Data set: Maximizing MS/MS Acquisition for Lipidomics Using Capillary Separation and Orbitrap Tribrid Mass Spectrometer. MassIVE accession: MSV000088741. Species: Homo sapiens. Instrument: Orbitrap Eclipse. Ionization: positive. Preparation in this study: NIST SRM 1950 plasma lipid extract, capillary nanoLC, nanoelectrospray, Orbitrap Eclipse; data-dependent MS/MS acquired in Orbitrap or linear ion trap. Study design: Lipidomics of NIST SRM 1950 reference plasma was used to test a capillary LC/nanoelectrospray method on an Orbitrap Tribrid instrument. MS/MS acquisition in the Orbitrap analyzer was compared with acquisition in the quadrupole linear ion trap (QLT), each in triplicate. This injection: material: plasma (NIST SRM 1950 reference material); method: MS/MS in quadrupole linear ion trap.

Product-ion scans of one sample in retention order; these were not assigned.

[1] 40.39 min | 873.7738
856.8071 = 7, 604.5591 = 8, 603.6000 = 5, 603.0961 = 10, 602.5190 = 99, 601.5690 = 54, 600.5660 = 12, 578.5590 = 8, 577.4140 = 7, 576.5441 = 100, 575.7170 = 26, 575.4140 = 24, 574.5240 = 77, 573.5310 = 48, 552.4861 = 6, 339.2900 = 5, 319.2971 = 6, 314.1560 = 4, 277.2171 = 5, 265.0940 = 7, 264.1400 = 9, 263.2240 = 7, 238.1581 = 5, 237.0290 = 6, 184.0201 = 5, 150.0180 = 4, 149.1750 = 8, 137.1230 = 8, 135.0930 = 20, 123.0720 = 6, 121.0250 = 8, 109.1020 = 17, 97.0510 = 10, 95.0880 = 19, 85.0820 = 4, 82.9050 = 13

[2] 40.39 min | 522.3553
504.2130 = 7, 238.2020 = 7, 237.8690 = 7, 209.1770 = 7, 184.0990 = 100, 183.1620 = 25, 149.0750 = 14, 138.0621 = 7, 137.1111 = 17, 136.1260 = 12, 135.0580 = 25, 124.1510 = 11, 123.0701 = 25, 122.0190 = 13, 121.1200 = 28, 111.0350 = 29, 110.1090 = 15, 109.1220 = 53, 107.0621 = 13, 104.0230 = 71, 97.0731 = 41, 96.0021 = 19, 95.0551 = 93, 93.1021 = 9, 86.0330 = 13, 85.0970 = 33, 84.1000 = 10, 83.0930 = 48, 82.0280 = 12, 81.0181 = 58, 72.0240 = 7, 71.0030 = 46, 70.0640 = 7, 69.0520 = 32, 66.9890 = 30, 56.9461 = 34

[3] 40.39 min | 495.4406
478.3190 = 19, 440.2770 = 13, 384.2090 = 11, 383.1781 = 2, 313.2130 = 5, 283.0700 = 2, 240.2560 = 3, 211.2171 = 3, 184.0571 = 100, 183.1100 = 4, 136.9870 = 2, 125.1560 = 3, 124.1210 = 2, 123.1400 = 3, 111.1030 = 3, 110.0471 = 3, 109.0640 = 11, 104.1291 = 66, 97.0991 = 3, 96.0410 = 4, 94.9901 = 15, 85.1101 = 8, 83.0900 = 7, 81.0051 = 7, 71.0301 = 13, 69.0270 = 6, 67.0020 = 3, 57.9630 = 2, 56.9361 = 9

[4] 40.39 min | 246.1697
228.2551 = 10, 218.0740 = 15, 203.9321 = 8, 190.0410 = 14, 175.0591 = 7, 172.1620 = 7, 169.0020 = 8, 162.7961 = 4, 161.9910 = 25, 160.9950 = 6, 160.0961 = 6, 145.0360 = 5, 142.9390 = 4, 128.9431 = 14, 125.0430 = 7, 123.0510 = 7, 119.0560 = 5, 118.0431 = 5, 116.1170 = 7, 115.0680 = 100, 113.9270 = 7, 110.9540 = 17, 109.0750 = 9, 100.0170 = 5, 97.9830 = 6, 97.0880 = 9, 96.0840 = 6, 88.0990 = 5, 86.0070 = 4, 83.9120 = 5, 83.0290 = 33, 73.0750 = 16, 68.9860 = 57, 66.9151 = 4, 57.0260 = 8, 54.9650 = 25

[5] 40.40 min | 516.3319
499.2101 = 9, 498.4980 = 10, 481.2530 = 7, 460.3000 = 28, 456.2710 = 5, 415.2660 = 34, 404.2830 = 7, 393.3581 = 5, 392.2700 = 9, 391.0800 = 5, 383.2590 = 5, 355.8321 = 5, 355.2990 = 99, 348.1190 = 7, 334.8750 = 8, 327.1820 = 24, 306.3640 = 5, 284.9601 = 10, 259.9890 = 8, 252.2230 = 11, 159.0110 = 5, 155.1600 = 5, 135.0040 = 25, 132.8391 = 10, 127.1330 = 19, 124.9540 = 6, 123.0210 = 7, 119.1121 = 100, 118.0281 = 6, 101.0250 = 8, 100.1250 = 6, 94.8761 = 6, 90.0510 = 23, 89.0241 = 21, 87.9401 = 22, 73.9610 = 8

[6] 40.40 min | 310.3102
293.1380 = 7, 292.1150 = 8, 275.7551 = 5, 275.1310 = 9, 268.0140 = 5, 265.2301 = 14, 249.9480 = 7, 235.9880 = 5, 233.2330 = 7, 191.0870 = 9, 184.0270 = 7, 181.1960 = 6, 149.0290 = 10, 135.0570 = 13, 128.1041 = 5, 125.0130 = 6, 123.0720 = 11, 114.1130 = 12, 111.0711 = 7, 109.0330 = 12, 107.0661 = 20, 102.1301 = 6, 100.9650 = 100, 100.1020 = 10, 98.0721 = 5, 97.0710 = 30, 95.0040 = 8, 85.1080 = 6, 83.0890 = 20, 81.0200 = 10, 70.9841 = 11, 69.0620 = 24, 66.9451 = 5, 59.9811 = 10, 59.0550 = 48, 54.9220 = 12

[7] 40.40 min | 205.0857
190.9790 = 14, 189.1530 = 10, 188.1380 = 46, 178.1630 = 32, 177.7980 = 29, 170.0490 = 6, 165.1711 = 17, 164.0660 = 17, 163.1380 = 16, 161.9460 = 7, 160.1120 = 19, 150.0720 = 100, 148.9960 = 47, 145.0360 = 13, 136.1101 = 8, 135.0760 = 17, 132.9661 = 43, 132.1410 = 18, 122.0060 = 8, 120.9250 = 15, 118.9570 = 24, 115.0270 = 30, 111.1030 = 6, 108.9010 = 12, 107.9431 = 7, 105.1140 = 6, 102.0610 = 6, 96.9141 = 14, 94.1310 = 19, 88.0360 = 12, 84.0421 = 7, 82.0780 = 7, 81.0911 = 18, 71.0100 = 10, 56.9700 = 16, 42.9090 = 12

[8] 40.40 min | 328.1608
286.1091 = 3, 251.9050 = 3, 248.1441 = 2, 245.0851 = 2, 244.2401 = 2, 243.0560 = 2, 241.0430 = 3, 239.0150 = 100, 237.7991 = 2, 234.0441 = 5, 233.1691 = 2, 229.0660 = 2, 226.8461 = 6, 224.9451 = 33, 221.1221 = 74, 177.1131 = 3, 176.1540 = 2, 153.8980 = 3, 152.9601 = 3, 99.0171 = 16, 95.0760 = 2, 91.0450 = 11, 90.0750 = 4, 73.9870 = 2, 72.9710 = 8, 71.0110 = 5, 56.9760 = 9

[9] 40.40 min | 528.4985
511.7330 = 3, 511.3571 = 16, 346.3480 = 4, 184.0491 = 100, 104.0960 = 80, 86.0591 = 6, 85.0660 = 4

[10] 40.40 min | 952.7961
910.6030 = 25, 895.8820 = 15, 876.9160 = 16, 838.6360 = 13, 765.6841 = 13, 686.8090 = 12, 674.6690 = 14, 673.1581 = 22, 672.6260 = 23, 655.1030 = 14, 631.4520 = 13, 623.4761 = 29, 621.3130 = 23, 614.5080 = 14, 585.0690 = 24, 467.9441 = 23, 395.2620 = 18, 370.7830 = 22, 360.8020 = 13, 355.1300 = 17, 351.4020 = 29, 309.3830 = 35, 306.2550 = 26, 288.7890 = 12, 282.2040 = 14, 276.9460 = 24, 226.0600 = 12, 201.0390 = 23, 185.2351 = 19, 153.1480 = 12, 151.9191 = 20, 123.1621 = 14, 102.0630 = 100, 82.9290 = 17, 80.9650 = 15, 76.0150 = 20

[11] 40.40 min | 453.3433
435.9150 = 3, 435.3630 = 100, 432.1910 = 6, 417.4530 = 9, 411.1810 = 5, 407.9830 = 4, 389.3281 = 5, 360.9290 = 4, 357.8881 = 3, 355.9671 = 3, 343.2730 = 3, 337.0390 = 3, 336.3370 = 10, 336.0320 = 7, 326.1151 = 4, 318.1190 = 5, 315.2820 = 3, 293.0280 = 5, 277.0321 = 3, 268.1880 = 4, 257.2550 = 5, 226.9481 = 3, 226.1221 = 15, 209.9910 = 36, 209.0780 = 18, 149.0050 = 8, 133.0830 = 3, 121.0581 = 4, 113.0961 = 5, 102.0270 = 3, 100.1190 = 12, 84.9910 = 4, 82.9390 = 3, 70.9120 = 6, 68.8860 = 5, 56.9530 = 5

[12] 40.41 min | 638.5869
620.6960 = 3, 603.6490 = 14, 603.3470 = 12, 582.4871 = 4, 580.6790 = 2, 540.8621 = 2, 526.4330 = 3, 514.9720 = 2, 486.7500 = 3, 472.7530 = 3, 444.8410 = 3, 430.8281 = 5, 402.6601 = 4, 369.3700 = 100, 358.7841 = 2, 339.2730 = 29, 259.0190 = 4, 247.1611 = 3, 243.0360 = 3, 233.2640 = 4, 219.2521 = 2, 205.1801 = 3, 203.1851 = 3, 179.1220 = 2, 165.2010 = 2, 161.1010 = 10, 149.1040 = 5, 147.0390 = 9, 135.0851 = 8, 133.0471 = 3, 121.0261 = 3, 110.9680 = 2, 109.0390 = 3, 83.0710 = 5, 81.1011 = 5, 67.0400 = 2

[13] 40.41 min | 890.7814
830.6650 = 10, 805.4741 = 23, 746.4030 = 11, 722.5870 = 7, 698.6690 = 7, 622.4880 = 27, 612.4600 = 14, 609.5770 = 7, 606.5580 = 7, 605.6560 = 7, 603.5751 = 63, 601.5250 = 6, 589.2151 = 6, 577.8490 = 7, 577.4940 = 17, 575.6840 = 16, 550.3770 = 11, 516.0110 = 9, 504.1421 = 8, 467.2540 = 18, 439.9100 = 6, 405.1290 = 8, 379.2330 = 6, 264.1850 = 23, 238.0931 = 7, 183.9660 = 19, 147.1540 = 6, 137.0450 = 8, 134.9751 = 6, 114.0511 = 14, 111.0390 = 8, 109.0221 = 9, 102.1110 = 11, 95.0860 = 17, 88.0370 = 100, 80.9880 = 6

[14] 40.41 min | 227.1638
209.0570 = 2, 121.0580 = 2, 109.0010 = 3, 100.0800 = 5, 95.0490 = 3, 83.0751 = 48, 72.9430 = 18, 69.0350 = 4, 56.9650 = 3, 55.0171 = 100

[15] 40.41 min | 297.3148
283.0960 = 17, 281.1011 = 11, 241.2560 = 4, 237.1520 = 9, 228.9910 = 10, 227.0150 = 100, 226.1110 = 13, 224.9790 = 45, 209.2370 = 4, 199.1140 = 8, 183.1460 = 3, 181.0630 = 8, 163.0210 = 5, 152.9150 = 10, 139.0830 = 7, 137.0870 = 4, 135.1280 = 6, 133.0970 = 8, 125.0931 = 6, 123.1451 = 4, 111.0720 = 11, 109.1020 = 11, 97.1281 = 19, 95.1310 = 15, 93.0830 = 11, 90.9700 = 24, 85.0780 = 11, 83.0790 = 12, 81.1030 = 21, 79.0931 = 6, 74.9310 = 5, 73.0010 = 14, 70.9770 = 18, 69.0560 = 18, 57.0121 = 31, 54.9190 = 36

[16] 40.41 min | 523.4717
506.4071 = 14, 398.8410 = 10, 341.0850 = 2, 240.2510 = 6, 239.2091 = 4, 219.1530 = 2, 212.2630 = 5, 211.1400 = 13, 184.0461 = 100, 149.0430 = 2, 138.1391 = 3, 137.0430 = 4, 123.9921 = 3, 123.1380 = 9, 96.1240 = 4, 95.1251 = 18, 86.0650 = 10, 85.0311 = 10, 83.0730 = 9, 81.9920 = 3, 81.0370 = 12, 72.0171 = 4, 71.0201 = 20, 69.0110 = 5, 66.9900 = 6, 59.9510 = 3, 57.9021 = 4, 56.9970 = 15

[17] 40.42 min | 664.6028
622.8961 = 23, 608.4850 = 43, 607.6080 = 3, 607.3010 = 4, 563.8060 = 2, 552.8041 = 10, 552.2941 = 95, 551.3680 = 21, 549.9450 = 9, 540.9260 = 18, 527.9371 = 5, 513.8021 = 6, 512.8690 = 7, 507.8971 = 3, 498.8590 = 18, 496.2930 = 100, 495.3410 = 34, 485.8690 = 8, 471.5150 = 3, 470.8810 = 6, 465.9420 = 2, 456.8500 = 14, 456.0970 = 3, 443.6931 = 3, 440.2040 = 15, 439.1551 = 10, 429.2050 = 2, 428.7310 = 3, 415.1180 = 4, 386.7510 = 7, 384.2270 = 3, 383.0930 = 4, 369.2400 = 3, 367.3460 = 4, 358.8310 = 3, 278.2320 = 2

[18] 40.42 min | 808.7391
750.6100 = 11, 626.6021 = 16, 604.5790 = 4, 185.0760 = 13, 184.0600 = 100, 146.9171 = 4

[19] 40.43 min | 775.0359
714.9390 = 49, 610.0270 = 6, 604.9820 = 39, 591.1431 = 6, 590.7980 = 14, 577.9950 = 18, 577.6490 = 6, 563.9200 = 8, 562.7360 = 9, 552.1820 = 9, 546.5490 = 6, 541.8550 = 38, 525.8510 = 18, 514.9351 = 7, 514.5950 = 7, 513.7791 = 40, 512.8651 = 6, 510.0070 = 75, 508.9940 = 8, 494.9240 = 11, 483.0620 = 9, 482.7540 = 23, 467.7940 = 50, 440.9240 = 9, 425.8340 = 54, 424.9261 = 6, 399.7320 = 8, 398.8840 = 10, 397.6960 = 7, 383.8481 = 21, 356.0630 = 6, 355.6790 = 8, 315.3300 = 100, 314.2411 = 56, 240.0220 = 7, 184.0860 = 10

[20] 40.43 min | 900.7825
841.6050 = 47, 794.9090 = 23, 649.7341 = 43, 627.4930 = 31, 626.1501 = 33, 603.8590 = 24, 603.4850 = 60, 602.3810 = 54, 601.9500 = 39, 601.4971 = 38, 579.5620 = 79, 578.4570 = 76, 577.7730 = 58, 576.4771 = 38, 340.2591 = 33, 339.3870 = 42, 286.2110 = 26, 280.3480 = 27, 271.1160 = 23, 263.2701 = 34, 239.1651 = 22, 227.2631 = 31, 203.1200 = 26, 184.0520 = 100, 171.0080 = 28, 163.1040 = 27, 137.1331 = 42, 135.0970 = 42, 133.1060 = 37, 132.0800 = 37, 121.0120 = 28, 103.9220 = 21, 94.9991 = 62, 85.0510 = 35, 83.0890 = 63, 81.0221 = 50

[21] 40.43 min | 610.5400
575.7270 = 17, 575.3961 = 9, 510.8631 = 6, 488.9390 = 7, 469.3270 = 5, 450.9641 = 6, 426.6840 = 4, 418.8560 = 10, 415.2920 = 3, 414.9311 = 7, 400.8411 = 6, 358.9330 = 3, 354.9940 = 100, 344.9800 = 5, 339.0780 = 4, 337.2430 = 15, 313.3470 = 13, 311.3080 = 13, 299.7130 = 4, 299.1900 = 13, 294.9281 = 4, 285.0950 = 10, 284.7330 = 4, 283.2001 = 6, 281.1270 = 5, 263.0620 = 4, 257.1160 = 4, 239.1010 = 31, 221.0151 = 13, 148.9880 = 6, 108.9630 = 4, 90.9640 = 5, 83.1111 = 5, 73.8941 = 3, 72.9880 = 11, 66.8911 = 4

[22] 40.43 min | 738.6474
721.4791 = 7, 450.6620 = 3, 184.9540 = 17, 184.0641 = 100, 86.0170 = 5

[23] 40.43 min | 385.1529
369.1620 = 15, 358.7701 = 37, 358.3291 = 12, 351.3541 = 9, 331.1830 = 18, 301.1331 = 29, 300.7160 = 10, 298.9820 = 12, 298.1811 = 16, 297.0791 = 14, 245.8290 = 20, 245.0350 = 14, 241.0570 = 47, 240.2210 = 9, 239.0240 = 41, 229.1680 = 13, 227.8271 = 7, 227.0800 = 100, 226.0620 = 36, 225.1470 = 64, 223.0320 = 60, 222.1311 = 17, 221.2190 = 25, 218.9480 = 8, 174.0971 = 12, 171.9531 = 13, 168.8880 = 10, 166.9610 = 19, 162.0401 = 20, 151.1800 = 14, 149.1660 = 19, 148.8400 = 9, 99.0720 = 17, 91.0680 = 35, 74.0000 = 8, 73.0260 = 23

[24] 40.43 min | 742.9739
701.0601 = 9, 619.9250 = 84, 619.4830 = 8, 619.0110 = 12, 580.7510 = 7, 577.8401 = 17, 550.8570 = 5, 546.8911 = 6, 537.9980 = 100, 536.7811 = 7, 524.8801 = 21, 519.1581 = 6, 514.0820 = 7, 510.7840 = 98, 510.1100 = 9, 509.7250 = 8, 496.1470 = 18, 495.7200 = 28, 494.4140 = 5, 482.7500 = 10, 469.8690 = 6, 468.8290 = 32, 453.8390 = 34, 453.0270 = 10, 441.9310 = 5, 426.7310 = 34, 425.6670 = 13, 424.9561 = 5, 412.0880 = 16, 411.6711 = 31, 410.7240 = 15, 398.7030 = 13, 383.6840 = 27, 355.7400 = 8, 184.1131 = 53, 86.1151 = 8

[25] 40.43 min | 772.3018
728.4360 = 7, 574.9011 = 3, 538.8740 = 3, 533.9800 = 7, 523.0500 = 2, 506.8060 = 5, 490.0340 = 15, 464.7890 = 3, 437.7391 = 2, 422.9430 = 3, 369.0290 = 10, 355.0610 = 2, 299.0410 = 17, 295.2530 = 5, 294.8380 = 4, 294.3660 = 3, 268.3220 = 18, 239.1331 = 18, 226.9941 = 3, 225.0090 = 24, 221.1331 = 21, 184.1010 = 100, 167.0230 = 6, 148.9580 = 7, 125.1250 = 2, 97.0671 = 5, 83.0690 = 4

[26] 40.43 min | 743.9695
727.6870 = 5, 622.8710 = 91, 621.8760 = 8, 620.9310 = 6, 580.6171 = 11, 579.8011 = 5, 550.0650 = 5, 541.3510 = 5, 540.9161 = 100, 539.8960 = 6, 527.8250 = 14, 526.8571 = 5, 523.6810 = 8, 513.8840 = 49, 512.9010 = 20, 512.4870 = 5, 498.9260 = 61, 497.0730 = 7, 471.9240 = 17, 471.4950 = 8, 469.8500 = 7, 456.7870 = 48, 443.6840 = 7, 430.6711 = 7, 430.0350 = 8, 429.6600 = 14, 428.8950 = 6, 415.4730 = 5, 414.7371 = 22, 412.6520 = 6, 402.8330 = 6, 386.7391 = 9, 373.8371 = 5, 358.8541 = 11, 286.2650 = 78, 184.1891 = 30

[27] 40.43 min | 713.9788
604.0370 = 58, 589.9611 = 36, 576.9460 = 82, 563.2940 = 5, 562.7451 = 20, 562.0070 = 16, 547.9700 = 6, 540.9050 = 38, 539.9100 = 5, 534.9360 = 14, 524.8150 = 7, 519.7820 = 18, 513.8760 = 12, 512.8250 = 45, 508.9400 = 97, 493.8580 = 20, 482.9840 = 7, 481.8920 = 45, 478.0441 = 10, 470.7740 = 5, 466.9100 = 80, 465.9901 = 11, 454.9090 = 5, 440.7601 = 6, 440.3900 = 6, 440.0360 = 8, 439.0771 = 5, 424.8410 = 97, 424.0910 = 7, 423.6750 = 10, 398.7810 = 21, 397.7500 = 28, 396.8571 = 15, 382.8300 = 100, 355.0170 = 20, 86.1040 = 5

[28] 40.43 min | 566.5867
538.9260 = 18, 525.0370 = 24, 524.6570 = 68, 522.8450 = 19, 517.5290 = 23, 497.1190 = 19, 496.7330 = 42, 493.2440 = 23, 483.8440 = 19, 483.1760 = 41, 470.3750 = 18, 327.0720 = 19, 326.3621 = 36, 310.1940 = 40, 309.0031 = 19, 285.1220 = 43, 284.1970 = 20, 282.3080 = 65, 237.2761 = 100, 233.2060 = 20, 219.1960 = 39, 185.0000 = 20, 179.2031 = 17, 149.1940 = 30, 141.9710 = 17, 139.0631 = 19, 137.0790 = 61, 125.1411 = 27, 120.9300 = 20, 111.1431 = 17, 101.0510 = 16, 97.0720 = 64, 82.9950 = 35, 81.0831 = 17, 70.9910 = 42, 69.0841 = 17

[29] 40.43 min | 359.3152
341.2590 = 8, 270.1520 = 14, 269.2450 = 3, 225.9150 = 5, 177.0940 = 5, 123.0760 = 2, 100.0900 = 46, 98.9800 = 100, 95.0650 = 6, 91.0520 = 3, 85.0481 = 3, 81.0080 = 5, 72.9621 = 3, 71.0001 = 3, 56.9211 = 5, 54.9501 = 7

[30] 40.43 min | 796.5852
613.5181 = 2, 607.6250 = 4, 579.5740 = 18, 578.6140 = 14, 553.5540 = 15, 552.5000 = 12, 551.5731 = 29, 550.5790 = 18, 549.4061 = 5, 525.9190 = 2, 525.4670 = 19, 524.5910 = 15, 523.5350 = 75, 522.5090 = 59, 521.4431 = 17, 497.4790 = 30, 496.4550 = 31, 495.3951 = 11, 494.5090 = 2, 240.2341 = 3, 239.1130 = 3, 184.9310 = 3, 184.0580 = 100, 135.0230 = 2, 125.0201 = 2, 123.1450 = 3, 110.0310 = 3, 109.1500 = 8, 97.1180 = 4, 96.0870 = 3, 86.0910 = 6, 85.0720 = 6, 83.0431 = 6, 81.0011 = 7, 71.0571 = 6, 68.9980 = 3

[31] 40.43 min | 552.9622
510.8841 = 18, 497.3291 = 2, 468.9410 = 36, 426.7850 = 61, 425.7950 = 3, 384.7400 = 100, 383.6910 = 4, 372.1400 = 3, 371.0251 = 2, 356.7790 = 25, 240.0441 = 4, 239.0700 = 5, 222.1170 = 2, 220.9921 = 2, 148.9590 = 2

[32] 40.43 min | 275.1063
257.1681 = 32, 231.2311 = 6, 204.9771 = 9, 201.0610 = 12, 196.9750 = 62, 189.0281 = 7, 187.0890 = 6, 185.1600 = 8, 182.9560 = 6, 177.0550 = 6, 173.0450 = 6, 171.8180 = 6, 165.1440 = 14, 161.0400 = 9, 151.1941 = 7, 149.1810 = 7, 148.8700 = 8, 147.0750 = 12, 145.0651 = 11, 137.0740 = 7, 135.0700 = 15, 132.9531 = 7, 123.0270 = 32, 121.0861 = 11, 110.9921 = 14, 109.0291 = 29, 107.1001 = 18, 105.0370 = 100, 95.0680 = 21, 93.0071 = 5, 85.1081 = 5, 81.0780 = 13, 71.0280 = 14, 69.0461 = 5, 59.0660 = 5, 56.9220 = 14

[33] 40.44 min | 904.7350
722.5370 = 2, 648.4221 = 3, 647.4930 = 4, 646.3910 = 3, 627.9651 = 3, 627.5710 = 13, 624.6050 = 3, 620.4670 = 3, 605.7160 = 7, 605.3750 = 11, 604.4290 = 3, 577.6810 = 2, 575.5740 = 2, 547.4220 = 3, 529.0721 = 2, 306.0101 = 6, 278.9970 = 2, 265.1551 = 2, 201.8290 = 3, 185.1070 = 2, 184.1321 = 16, 123.1391 = 2, 102.0991 = 100, 101.1300 = 2, 100.1061 = 4, 86.0470 = 2, 85.0330 = 13, 81.0941 = 2, 73.9260 = 4

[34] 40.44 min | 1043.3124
792.2751 = 7, 699.4171 = 9, 698.8480 = 18, 621.2601 = 8, 600.4891 = 7, 590.9171 = 11, 585.0070 = 16, 553.4791 = 16, 552.9551 = 100, 551.8651 = 12, 526.0480 = 76, 524.9720 = 8, 518.7790 = 7, 511.2080 = 24, 510.8920 = 36, 509.9631 = 19, 502.8380 = 6, 500.6770 = 6, 484.9270 = 9, 483.9351 = 22, 468.8810 = 39, 468.1281 = 21, 467.4580 = 14, 442.7161 = 17, 441.8271 = 26, 441.1990 = 14, 426.8581 = 64, 400.8890 = 11, 399.7110 = 36, 398.8400 = 12, 385.1250 = 12, 384.6601 = 27, 372.7810 = 7, 356.8091 = 58, 355.2490 = 6, 301.0020 = 9

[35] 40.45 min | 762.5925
186.0890 = 10, 185.0500 = 24, 184.0591 = 100, 125.0600 = 2, 86.0311 = 5

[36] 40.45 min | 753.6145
570.5770 = 5, 185.9830 = 11, 185.0231 = 27, 184.0750 = 100, 86.0390 = 3

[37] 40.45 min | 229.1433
211.0971 = 4, 187.1231 = 8, 183.0161 = 12, 159.1640 = 5, 151.0690 = 21, 147.0430 = 4, 144.9500 = 6, 142.0590 = 4, 140.9880 = 9, 133.1231 = 5, 131.1081 = 6, 128.9410 = 5, 126.9741 = 5, 123.0570 = 12, 121.1090 = 5, 115.0730 = 22, 114.0561 = 16, 113.0461 = 4, 111.1151 = 7, 108.1081 = 29, 105.0380 = 17, 101.0300 = 6, 99.9820 = 100, 97.1140 = 4, 95.0580 = 14, 93.0311 = 6, 88.0780 = 18, 85.0890 = 7, 83.0340 = 14, 81.0151 = 8, 73.0690 = 8, 71.0120 = 10, 68.9791 = 46, 66.9550 = 6, 56.9561 = 13, 54.9671 = 40

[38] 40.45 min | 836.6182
778.5460 = 21, 654.7191 = 30, 652.7281 = 3, 186.0351 = 3, 185.0150 = 15, 184.0181 = 100, 86.0550 = 10

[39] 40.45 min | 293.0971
275.2970 = 3, 257.2210 = 5, 251.1370 = 8, 237.1520 = 6, 232.9981 = 6, 224.9331 = 3, 209.1230 = 4, 204.9191 = 2, 202.0061 = 3, 196.9971 = 16, 193.0520 = 6, 190.9891 = 5, 186.9140 = 3, 181.1040 = 4, 176.9551 = 3, 164.9971 = 3, 151.1811 = 2, 149.0280 = 22, 141.0920 = 3, 136.9971 = 4, 134.9691 = 6, 130.8331 = 2, 123.0100 = 100, 121.0201 = 6, 111.0861 = 3, 109.0870 = 3, 102.0090 = 3, 101.0480 = 74, 95.0260 = 9, 86.9260 = 2, 83.0191 = 7, 80.9450 = 5, 71.0700 = 5, 69.0151 = 5, 58.9691 = 8, 57.0000 = 9

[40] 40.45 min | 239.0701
221.1310 = 100, 197.1050 = 8, 193.0030 = 11, 182.9460 = 8, 179.0860 = 11, 168.9750 = 7, 165.0560 = 13, 162.8820 = 21, 160.9620 = 12, 159.1781 = 8, 150.9020 = 11, 148.9471 = 9, 137.0661 = 15, 135.1131 = 10, 133.0150 = 21, 123.0540 = 43, 121.0940 = 15, 119.0120 = 18, 117.0371 = 7, 111.1120 = 13, 109.1010 = 25, 107.1271 = 12, 105.0041 = 38, 95.1250 = 28, 93.1220 = 7, 91.0141 = 67, 88.9691 = 42, 85.0460 = 19, 82.9851 = 14, 81.0141 = 21, 72.9740 = 38, 71.0620 = 18, 68.9900 = 18, 66.9620 = 12, 58.9640 = 15, 56.9581 = 52
